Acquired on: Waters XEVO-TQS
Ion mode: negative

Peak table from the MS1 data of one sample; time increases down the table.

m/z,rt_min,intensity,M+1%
115.168,13.46,4.9e5,-
224.965,13.46,4.9e5,-
117.217,13.50,3.9e6,-
94.808,13.50,2.6e6,-
117.025,13.50,2.5e6,-
94.936,13.50,2.2e6,-
232.775,13.50,1.1e6,-
200.958,13.50,9.7e5,-
154.606,13.50,8.8e5,-
201.022,13.50,8.2e5,-
257.231,13.50,6.5e5,-
167.346,13.50,4.2e5,-
119.906,13.50,4.1e5,-
99.162,13.50,3.0e5,-
216.514,13.54,8.6e5,-
121.890,13.54,7.6e5,-
175.157,13.54,7.4e5,-
156.911,13.54,6.4e5,-
164.850,13.54,4.8e5,-
140.713,13.59,1.4e6,-
140.969,13.59,1.3e6,-
154.478,13.59,8.2e5,-
209.088,13.59,3.4e5,-
196.732,13.63,1.3e6,-
201.150,13.63,7.9e5,-
155.887,13.63,7.8e5,-
292.697,13.63,6.6e5,-
119.265,13.63,6.2e5,-
107.677,13.63,3.8e5,-
173.172,13.68,3.1e6,-
166.578,13.68,1.2e6,-
172.404,13.68,1.1e6,-
62.027,13.68,1.0e6,-
173.557,13.68,7.6e5,-
154.542,13.68,7.1e5,-
176.950,13.68,7.0e5,-
64.652,13.72,1.1e6,-
220.932,13.72,7.9e5,-
197.116,13.72,7.9e5,-
196.988,13.72,7.3e5,-
221.188,13.72,5.6e5,-
178.934,13.72,4.8e5,-
173.044,13.76,2.7e6,-
174.965,13.76,1.8e6,-
174.837,13.76,1.3e6,-
194.812,13.76,1.3e6,-
154.414,13.76,8.2e5,-
197.308,13.76,4.8e5,-
172.788,13.81,2.3e6,-
105.884,13.81,1.1e6,-
336.548,13.81,9.8e5,-
256.718,13.81,4.9e5,-
172.980,13.85,3.4e6,-
172.852,13.85,2.9e6,-
172.596,13.85,2.4e6,-
216.771,13.85,2.1e6,-
94.488,13.85,1.7e6,-
200.765,13.85,1.3e6,-
119.201,13.85,8.1e5,-
173.364,13.85,7.9e5,-
61.835,13.85,5.1e5,-
96.857,13.85,4.9e5,-
116.833,13.90,2.9e6,-
116.961,13.90,2.6e6,-
173.108,13.90,2.6e6,-
194.940,13.90,1.4e6,-
221.124,13.90,1.2e6,-
174.773,13.90,9.6e5,-
220.996,13.90,9.5e5,-
82.964,13.90,7.9e5,-
336.484,13.90,6.4e5,-
173.236,13.94,2.0e6,-
167.218,13.94,1.8e6,-
155.118,13.94,1.6e6,-
118.945,13.94,1.1e6,-
196.796,13.94,9.5e5,-
96.729,13.94,5.5e5,-
95.064,13.98,2.6e6,-
94.552,13.98,1.9e6,-
95.320,13.98,1.8e6,-
66.189,13.98,1.0e6,-
201.278,13.98,8.3e5,-
191.098,13.98,7.7e5,-
292.633,13.98,5.4e5,-
216.450,13.98,5.1e5,-
105.948,13.98,4.9e5,-
58.506,14.03,2.9e6,-
232.647,14.03,1.2e6,-
196.732,14.03,1.0e6,-
156.911,14.03,3.7e5,-
217.219,14.07,1.5e6,-
217.347,14.07,1.2e6,-
157.167,14.07,1.1e6,-
118.753,14.07,7.7e5,-
234.760,14.07,7.7e5,-
164.978,14.07,3.2e5,-
94.616,14.12,2.3e6,-
152.237,14.12,7.9e5,-
65.613,14.12,6.0e5,-
155.374,14.12,3.6e5,-
